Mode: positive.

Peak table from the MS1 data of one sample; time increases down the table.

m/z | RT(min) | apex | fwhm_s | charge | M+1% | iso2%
169.979 | 7.63 | 2.0e1 | 13 | - | - | -
259.206 | 7.63 | 1.1e1 | 3 | - | - | -
426.173 | 7.64 | 1.5e1 | 6 | - | - | -
107.084 | 7.64 | 1.0e1 | 3 | - | - | -
133.102 | 7.64 | 2.7e1 | 10 | - | - | -
159.115 | 7.64 | 2.2e1 | 4 | - | - | -
453.276 | 7.64 | 1.2e1 | 3 | - | - | -
180.151 | 7.65 | 3.5e1 | 5 | - | - | -
119.086 | 7.65 | 2.6e1 | 10 | - | - | -
135.117 | 7.65 | 1.9e1 | 5 | - | - | -
167.143 | 7.65 | 1.8e1 | 9 | - | - | -
237.151 | 7.66 | 3.8e1 | 3 | - | - | -
480.228 | 7.66 | 2.0e1 | 3 | - | - | -
239.071 | 7.66 | 1.9e1 | 5 | - | - | -
309.106 | 7.66 | 1.4e1 | 4 | - | - | -
736.392 | 7.66 | 1.1e1 | 4 | - | - | -
596.317 | 7.66 | 1.1e1 | 5 | - | - | -
620.287 | 7.67 | 1.3e1 | 5 | - | - | -
171.995 | 7.68 | 1.3e1 | 6 | - | - | -
137.134 | 7.69 | 2.4e1 | 5 | - | - | -
273.083 | 7.69 | 2.2e1 | 7 | - | - | -
237.146 | 7.70 | 4.2e1 | 6 | - | - | -
749.306 | 7.70 | 1.1e1 | 4 | - | - | -
198.154 | 7.70 | 1.1e1 | 5 | - | - | -
485.247 | 7.71 | 2.2e1 | 5 | - | - | -
105.070 | 7.72 | 1.1e1 | 5 | - | - | -
271.087 | 7.75 | 5.0e1 | 8 | - | - | -
137.132 | 7.75 | 1.7e1 | 6 | - | - | -
310.101 | 7.75 | 1.3e1 | 6 | - | - | -
154.992 | 7.75 | 1.9e1 | 12 | - | - | -
159.968 | 7.78 | 1.5e1 | 7 | - | - | -
100.508 | 7.80 | 1.8e1 | 12 | - | - | -
112.959 | 7.81 | 1.2e1 | 6 | - | - | -
111.516 | 7.81 | 1.0e1 | 4 | - | - | -
186.957 | 7.81 | 4.3e1 | 4 | - | - | -
169.980 | 7.81 | 2.0e1 | 6 | - | - | -
115.965 | 7.82 | 2.4e1 | 6 | - | - | -
241.886 | 7.82 | 1.5e1 | 6 | - | - | -
552.325 | 7.83 | 1.1e1 | 4 | - | - | -
143.960 | 7.85 | 1.4e1 | 10 | - | - | -
186.961 | 7.86 | 4.5e1 | 11 | - | - | -
158.008 | 7.86 | 1.3e1 | 4 | - | - | -
602.353 | 7.86 | 2.4e1 | 8 | - | - | -
617.241 | 7.87 | 1.0e1 | 5 | - | - | -
505.281 | 7.88 | 2.5e1 | 7 | - | - | -
679.268 | 7.88 | 1.9e1 | 4 | - | - | -
257.230 | 7.89 | 4.8e1 | 12 | - | - | -
680.280 | 7.89 | 2.6e1 | 4 | 1 | 35 | -
679.283 | 7.89 | 1.8e1 | 6 | - | - | -
111.520 | 7.89 | 1.6e1 | 11 | - | - | -
111.982 | 7.90 | 2.2e1 | 5 | - | - | -
531.299 | 7.91 | 4.6e1 | 11 | - | - | -
302.263 | 7.92 | 1.1e1 | 5 | - | - | -
608.324 | 7.92 | 2.8e1 | 3 | - | - | -
680.267 | 7.92 | 2.0e1 | 5 | - | - | -
551.319 | 7.92 | 1.8e1 | 6 | - | - | -
529.279 | 7.92 | 1.2e1 | 6 | - | - | -
141.961 | 7.93 | 4.6e1 | 48 | - | - | -
513.283 | 7.93 | 1.9e1 | 3 | - | - | -
258.891 | 7.93 | 1.3e1 | 4 | - | - | -
169.979 | 7.94 | 1.9e1 | 5 | - | - | -
186.957 | 7.98 | 4.6e1 | 11 | - | - | -
154.988 | 7.98 | 2.1e1 | 3 | - | - | -
513.290 | 7.98 | 1.8e1 | 6 | - | - | -
532.299 | 8.00 | 1.5e1 | 5 | - | - | -
641.238 | 8.00 | 1.5e1 | 5 | - | - | -
531.291 | 8.03 | 3.5e1 | 5 | - | - | -
112.966 | 8.03 | 1.4e1 | 4 | - | - | -
169.979 | 8.05 | 1.4e1 | 7 | - | - | -
547.285 | 8.05 | 1.3e1 | 7 | - | - | -
241.885 | 8.06 | 1.5e1 | 7 | - | - | -
111.519 | 8.09 | 1.3e1 | 5 | - | - | -
145.938 | 8.09 | 1.2e1 | 5 | - | - | -
112.518 | 8.09 | 1.0e1 | 2 | - | - | -
156.969 | 8.10 | 1.5e1 | 4 | - | - | -
154.993 | 8.12 | 1.9e1 | 5 | - | - | -
112.961 | 8.13 | 1.1e1 | 8 | - | - | -
158.011 | 8.14 | 1.0e1 | 5 | - | - | -
149.026 | 8.14 | 1.3e1 | 5 | - | - | -
241.889 | 8.17 | 1.5e1 | 8 | - | - | -
171.994 | 8.19 | 1.8e1 | 11 | - | - | -
139.023 | 8.24 | 1.1e1 | 8 | - | - | -
169.975 | 8.25 | 1.6e1 | 4 | - | - | -
143.962 | 8.26 | 1.5e1 | 4 | - | - | -
115.967 | 8.27 | 2.4e1 | 6 | - | - | -
158.004 | 8.28 | 1.1e1 | 4 | - | - | -
169.981 | 8.30 | 1.5e1 | 4 | - | - | -
303.887 | 8.30 | 1.0e1 | 4 | - | - | -
139.988 | 8.30 | 1.8e1 | 5 | - | - | -
258.894 | 8.33 | 1.3e1 | 7 | - | - | -
139.028 | 8.33 | 1.1e1 | 5 | - | - | -
112.015 | 8.34 | 4.5e1 | 4 | - | - | -
169.978 | 8.34 | 2.0e1 | 2 | - | - | -
159.965 | 8.36 | 1.2e1 | 4 | - | - | -
141.964 | 8.37 | 3.7e1 | 5 | - | - | -
114.970 | 8.38 | 1.0e1 | 6 | - | - | -
139.993 | 8.41 | 2.2e1 | 9 | - | - | -
112.963 | 8.42 | 2.1e1 | 5 | - | - | -
241.886 | 8.42 | 1.7e1 | 3 | - | - | -
171.989 | 8.44 | 1.3e1 | 3 | - | - | -
145.928 | 8.45 | 1.2e1 | 8 | - | - | -
111.520 | 8.48 | 1.3e1 | 15 | - | - | -
169.982 | 8.49 | 1.6e1 | 7 | - | - | -
156.970 | 8.55 | 1.3e1 | 6 | - | - | -
241.886 | 8.57 | 1.6e1 | 5 | - | - | -
113.016 | 8.58 | 1.7e1 | 7 | - | - | -
335.257 | 8.59 | 1.0e1 | 5 | - | - | -
115.967 | 8.63 | 2.4e1 | 41 | - | - | -
154.995 | 8.64 | 2.0e1 | 3 | - | - | -
169.980 | 8.64 | 1.7e1 | 3 | - | - | -
241.881 | 8.65 | 1.6e1 | 4 | - | - | -
143.957 | 8.66 | 1.3e1 | 4 | - | - | -
186.958 | 8.67 | 4.4e1 | 13 | - | - | -
159.968 | 8.67 | 1.3e1 | 5 | - | - | -
186.961 | 8.69 | 5.1e1 | 11 | - | - | -
111.520 | 8.70 | 1.7e1 | 12 | - | - | -
112.957 | 8.72 | 1.4e1 | 6 | - | - | -
265.101 | 8.73 | 1.1e1 | 3 | - | - | -
169.982 | 8.74 | 1.6e1 | 3 | - | - | -
139.995 | 8.75 | 1.8e1 | 5 | - | - | -
112.967 | 8.77 | 1.4e1 | 3 | - | - | -
113.014 | 8.78 | 1.1e1 | 3 | - | - | -
111.985 | 8.79 | 2.4e1 | 7 | - | - | -
149.950 | 8.80 | 1.0e1 | 4 | - | - | -
154.995 | 8.81 | 1.6e1 | 6 | - | - | -
184.984 | 8.81 | 1.5e1 | 9 | - | - | -
112.516 | 8.84 | 1.1e1 | 8 | - | - | -
165.990 | 8.86 | 1.1e1 | 2 | - | - | -
171.997 | 8.87 | 1.4e1 | 16 | - | - | -
110.019 | 8.89 | 3.0e1 | 72 | - | - | -
154.988 | 8.89 | 2.3e1 | 8 | - | - | -
241.886 | 8.89 | 1.4e1 | 4 | - | - | -
518.331 | 8.89 | 1.2e1 | 5 | - | - | -
112.520 | 8.90 | 1.0e1 | 8 | - | - | -
258.886 | 8.91 | 1.2e1 | 8 | - | - | -
139.988 | 8.92 | 2.8e1 | 13 | - | - | -
143.961 | 8.92 | 1.7e1 | 8 | - | - | -
111.521 | 8.93 | 1.2e1 | 7 | - | - | -
111.986 | 8.94 | 2.1e1 | 10 | - | - | -
140.999 | 8.96 | 1.0e1 | 8 | - | - | -
112.962 | 8.96 | 1.2e1 | 4 | - | - | -
333.208 | 8.96 | 1.1e1 | 6 | - | - | -
154.991 | 8.97 | 1.8e1 | 12 | - | - | -
115.964 | 8.98 | 1.8e1 | 12 | - | - | -
241.887 | 9.01 | 2.0e1 | 4 | - | - | -
475.254 | 9.03 | 1.6e1 | 3 | - | - | -
267.123 | 9.04 | 3.7e1 | 6 | - | - | -
404.211 | 9.05 | 4.4e1 | 4 | - | - | -
795.342 | 9.05 | 3.7e1 | 4 | 1 | 38 | -
425.138 | 9.05 | 1.9e1 | 3 | - | - | -
487.104 | 9.05 | 1.7e1 | 10 | - | - | -
369.175 | 9.05 | 1.6e1 | 10 | - | - | -
790.372 | 9.05 | 1.6e1 | 7 | - | - | -
153.988 | 9.05 | 1.0e1 | 2 | - | - | -
147.067 | 9.06 | 2.0e1 | 5 | - | - | -
281.101 | 9.07 | 2.0e1 | 5 | - | - | -
156.968 | 9.07 | 1.0e1 | 3 | - | - | -
121.066 | 9.07 | 4.7e1 | 15 | - | - | -
267.128 | 9.07 | 4.3e1 | 6 | - | - | -
169.979 | 9.07 | 1.9e1 | 7 | - | - | -
466.221 | 9.08 | 3.2e1 | 10 | - | - | -
488.248 | 9.08 | 1.6e1 | 2 | - | - | -
475.243 | 9.08 | 1.4e1 | 4 | - | - | -
419.228 | 9.09 | 3.3e1 | 8 | - | - | -
486.102 | 9.10 | 2.0e1 | 10 | - | - | -
101.071 | 9.11 | 1.1e1 | 4 | - | - | -
145.931 | 9.12 | 1.4e1 | 4 | - | - | -
281.108 | 9.12 | 1.4e1 | 10 | - | - | -
795.351 | 9.15 | 2.0e1 | 7 | - | - | -
425.140 | 9.15 | 2.0e1 | 4 | - | - | -
433.239 | 9.16 | 5.0e1 | 5 | - | - | -
419.223 | 9.16 | 3.3e1 | 4 | - | - | -
489.115 | 9.16 | 1.1e1 | 4 | - | - | -
130.968 | 9.17 | 5.2e1 | 28 | - | - | -
169.976 | 9.17 | 1.4e1 | 5 | - | - | -
112.518 | 9.18 | 1.2e1 | 13 | - | - | -
369.182 | 9.18 | 1.0e1 | 4 | - | - | -
474.254 | 9.19 | 3.6e1 | 5 | - | - | -
281.103 | 9.20 | 1.2e1 | 4 | - | - | -
474.247 | 9.21 | 2.8e1 | 4 | - | - | -
184.987 | 9.22 | 2.3e1 | 10 | - | - | -
112.962 | 9.23 | 1.4e1 | 3 | - | - | -
186.962 | 9.25 | 4.7e1 | 4 | - | - | -
171.996 | 9.25 | 1.7e1 | 5 | - | - | -
141.962 | 9.26 | 4.4e1 | 30 | - | - | -
159.968 | 9.27 | 1.5e1 | 6 | - | - | -
139.990 | 9.28 | 2.5e1 | 25 | - | - | -
258.892 | 9.29 | 1.3e1 | 4 | - | - | -
111.983 | 9.30 | 2.4e1 | 4 | - | - | -
169.978 | 9.30 | 1.6e1 | 6 | - | - | -
182.982 | 9.32 | 1.7e1 | 4 | - | - | -
169.983 | 9.33 | 1.9e1 | 11 | - | - | -
112.517 | 9.34 | 1.2e1 | 5 | - | - | -
241.883 | 9.35 | 1.5e1 | 5 | - | - | -
117.959 | 9.41 | 1.2e1 | 2 | - | - | -
111.983 | 9.43 | 2.0e1 | 3 | - | - | -
154.986 | 9.43 | 1.5e1 | 5 | - | - | -
186.961 | 9.44 | 4.6e1 | 34 | - | - | -
112.515 | 9.45 | 1.2e1 | 5 | - | - | -
101.077 | 9.45 | 1.1e1 | 2 | - | - | -
